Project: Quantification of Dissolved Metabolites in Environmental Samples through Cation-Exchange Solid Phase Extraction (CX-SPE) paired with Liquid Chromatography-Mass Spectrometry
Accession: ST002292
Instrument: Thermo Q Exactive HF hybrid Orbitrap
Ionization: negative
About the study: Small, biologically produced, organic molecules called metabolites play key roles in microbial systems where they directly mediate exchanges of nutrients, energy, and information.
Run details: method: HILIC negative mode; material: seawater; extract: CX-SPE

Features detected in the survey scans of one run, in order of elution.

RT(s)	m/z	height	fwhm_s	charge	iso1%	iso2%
414	451.946	9.8e4	13	-	-	-
414	339.905	8.5e4	68	-	-	-
414	100.960	6.2e4	8	-	-	-
414	444.976	6.1e4	9	-	-	-
415	181.991	6.3e4	16	-	-	-
416	189.981	6.5e4	8	-	-	-
417	111.008	4.4e4	26	-	-	-
417	147.030	4.0e4	9	-	-	-
417	88.987	3.9e4	26	-	-	-
418	214.081	2.1e5	13	1	13	-
418	213.502	6.4e4	15	-	-	-
418	136.862	4.2e4	20	-	-	-
419	258.044	6.4e4	10	-	-	-
419	503.208	3.8e4	29	-	-	-
419	131.035	3.0e5	9	-	-	-
419	118.040	2.8e5	8	-	-	-
419	133.051	2.4e5	8	-	-	-
419	66.009	2.1e5	8	-	-	-
419	111.055	2.0e5	8	-	-	-
419	67.029	1.4e5	7	-	-	-
419	135.067	1.2e5	6	-	-	-
419	116.024	1.1e5	8	-	-	-
419	135.030	1.1e5	9	-	-	-
419	61.017	1.0e5	5	-	-	-
419	162.078	9.7e4	8	-	-	-
419	134.864	9.1e4	14	-	-	-
419	98.035	7.8e4	7	-	-	-
419	146.035	7.1e4	8	-	-	-
419	202.073	6.8e4	7	-	-	-
419	160.051	6.6e4	9	-	-	-
419	174.078	6.2e4	6	-	-	-
419	133.059	5.5e4	9	-	-	-
419	151.062	5.0e4	6	-	-	-
419	170.101	4.8e4	78	-	-	-
419	191.094	4.5e4	11	-	-	-
419	164.046	4.4e4	18	-	-	-
419	140.046	4.2e4	9	-	-	-
419	158.046	4.1e4	8	-	-	-
419	260.130	3.5e4	11	-	-	-
420	99.044	4.0e4	113	-	-	-
420	117.055	3.8e4	36	-	-	-
421	182.994	2.3e5	12	2	27	-
421	188.004	7.5e4	19	-	-	-
421	119.024	6.9e4	16	-	-	-
421	288.058	6.5e4	30	-	-	-
421	113.060	4.6e4	50	-	-	-
421	239.106	4.5e4	18	-	-	-
421	471.943	3.5e4	20	-	-	-
422	119.034	1.5e5	22	-	-	-
422	139.014	3.7e4	15	-	-	-
423	233.155	4.6e4	104	-	-	-
423	131.009	4.2e4	7	-	-	-
423	226.010	4.0e4	19	-	-	-
424	161.045	2.4e5	10	-	-	-
424	254.104	4.3e4	5	-	-	-
424	342.890	4.1e4	8	-	-	-
426	273.077	4.3e4	24	-	-	-
426	258.922	3.8e4	39	-	-	-
427	146.965	2.4e5	81	-	-	-
427	107.060	9.8e4	9	-	-	-
428	215.129	1.5e5	8	-	-	-
428	212.134	4.9e4	9	-	-	-
429	197.999	8.8e4	14	-	-	-
429	78.973	5.0e4	21	-	-	-
429	269.104	3.5e4	17	-	-	-
430	238.128	6.0e4	22	-	-	-
430	125.899	4.8e4	23	-	-	-
430	215.010	4.3e4	13	-	-	-
431	66.009	2.1e5	6	-	-	-
431	164.035	1.1e5	25	-	-	-
431	188.093	4.9e4	23	-	-	-
431	92.032	3.6e4	9	-	-	-
432	184.109	9.0e4	77	-	-	-
432	348.870	5.4e4	8	-	-	-
432	139.975	3.5e4	27	-	-	-
433	124.001	3.9e4	27	-	-	-
433	312.173	3.8e4	14	-	-	-
433	109.941	3.5e4	29	-	-	-
434	61.036	4.2e4	8	-	-	-
434	166.093	3.8e4	122	-	-	-
434	395.091	3.5e4	32	-	-	-
435	113.035	9.4e4	33	-	-	-
435	111.019	9.1e4	13	-	-	-
435	98.035	5.2e4	7	-	-	-
435	151.062	4.7e4	8	-	-	-
436	130.040	3.0e5	13	-	-	-
436	105.045	2.8e5	13	-	-	-
436	90.009	1.5e5	4	-	-	-
436	175.062	1.4e5	8	-	-	-
436	89.013	7.0e4	12	-	-	-
436	203.093	5.9e4	18	-	-	-
436	183.067	5.2e4	10	-	-	-
436	166.017	3.6e4	13	-	-	-
436	167.053	1.7e5	4	-	-	-
436	265.148	4.8e4	7	-	-	-
436	224.093	4.5e4	64	-	-	-
436	93.972	4.0e4	30	-	-	-
437	61.027	7.0e4	10	-	-	-
438	61.001	2.9e5	6	-	-	-
438	91.039	4.8e4	62	-	-	-
440	61.998	7.5e4	42	-	-	-
440	82.960	5.0e4	26	-	-	-
440	93.017	4.4e4	20	-	-	-
441	115.075	1.3e5	59	-	-	-
441	155.009	5.8e4	19	-	-	-
441	94.997	4.1e4	38	-	-	-
442	214.080	2.5e5	84	-	-	-
442	122.975	2.4e5	75	-	-	-
442	131.083	2.0e5	13	-	-	-
442	210.059	1.7e5	26	-	-	-
442	355.098	1.3e5	120	-	-	-
442	148.112	6.1e4	56	-	-	-
442	194.994	6.1e4	12	-	-	-
442	225.089	6.0e4	28	-	-	-
442	70.029	5.9e4	11	-	-	-
442	210.078	5.6e4	36	-	-	-
442	421.170	4.8e4	17	-	-	-
442	101.035	4.8e4	45	-	-	-
443	123.055	2.8e5	6	-	-	-
443	150.067	2.6e5	4	-	-	-
443	122.035	2.3e5	4	-	-	-
443	131.035	2.3e5	5	-	-	-
443	147.067	2.2e5	4	-	-	-
443	65.997	2.2e5	7	-	-	-
443	107.024	2.2e5	4	-	-	-
443	138.066	2.1e5	4	-	-	-
443	95.024	2.1e5	5	-	-	-
443	186.078	2.0e5	5	-	-	-
443	177.078	1.7e5	6	-	-	-
443	108.019	1.7e5	4	-	-	-
443	93.008	1.6e5	7	-	-	-
443	149.046	1.6e5	4	-	-	-
443	96.056	1.6e5	4	-	-	-
443	97.040	1.6e5	5	-	-	-
443	162.067	1.5e5	7	-	-	-
443	121.040	1.5e5	4	-	-	-
443	134.071	1.4e5	5	-	-	-
443	189.078	1.2e5	5	-	-	-
443	69.008	1.2e5	5	-	-	-
443	144.056	1.1e5	17	-	-	-
443	162.078	1.0e5	4	-	-	-
443	152.046	9.9e4	5	-	-	-
443	190.073	9.9e4	6	-	-	-
443	165.077	9.7e4	7	-	-	-
443	160.051	8.5e4	7	-	-	-
443	174.067	8.0e4	7	-	-	-
443	84.019	8.0e4	4	-	-	-
443	119.060	7.8e4	4	-	-	-
443	94.040	7.0e4	9	-	-	-
443	135.056	6.7e4	36	-	-	-
443	164.082	6.3e4	10	-	-	-
443	164.046	6.0e4	7	-	-	-
443	125.899	5.8e4	15	-	-	-
443	183.067	5.7e4	9	-	-	-
443	123.019	4.9e4	28	-	-	-
443	204.089	4.4e4	24	-	-	-
443	191.057	4.3e4	15	-	-	-
443	122.071	3.8e4	31	-	-	-
443	135.030	3.6e4	10	-	-	-
443	158.072	3.6e4	8	-	-	-
444	212.133	7.6e4	34	-	-	-
444	203.489	7.2e4	14	-	-	-
444	115.033	4.0e4	13	-	-	-
445	199.097	6.5e4	17	-	-	-
446	114.935	2.6e5	5	-	-	-
447	169.053	7.1e4	57	-	-	-
447	227.128	6.3e4	11	-	-	-
447	124.990	5.8e4	8	-	-	-
447	471.944	3.7e4	12	-	-	-
448	128.034	2.6e5	14	-	-	-
448	103.039	1.6e5	15	-	-	-
448	136.862	4.3e4	14	-	-	-
448	166.014	4.3e4	73	-	-	-
448	179.056	3.6e4	37	-	-	-
448	139.965	3.5e4	6	-	-	-
449	114.935	2.8e5	20	-	-	-
449	136.991	9.1e4	105	-	-	-
449	133.040	4.6e4	6	-	-	-
449	170.082	4.3e4	20	-	-	-
449	146.045	3.9e4	17	-	-	-
449	200.094	4.1e4	7	-	-	-
449	207.050	4.1e4	41	-	-	-
450	140.985	1.2e5	46	-	-	-
450	273.077	3.6e4	12	-	-	-
451	144.066	9.7e4	13	-	-	-
451	212.016	6.0e4	12	-	-	-
451	69.008	5.9e4	19	-	-	-
451	110.939	3.8e4	29	-	-	-
451	136.936	3.6e4	7	-	-	-
452	79.956	2.6e5	32	-	-	-
453	167.053	1.5e5	35	-	-	-
453	191.997	1.0e5	9	-	-	-
453	94.962	4.9e4	71	-	-	-
454	212.017	7.8e4	99	-	-	-
454	419.187	5.0e4	48	-	-	-
454	191.093	3.7e4	14	-	-	-
455	116.071	4.3e4	24	-	-	-
456	212.130	5.4e4	11	-	-	-
456	130.050	5.3e4	18	-	-	-
456	144.029	5.3e4	11	-	-	-
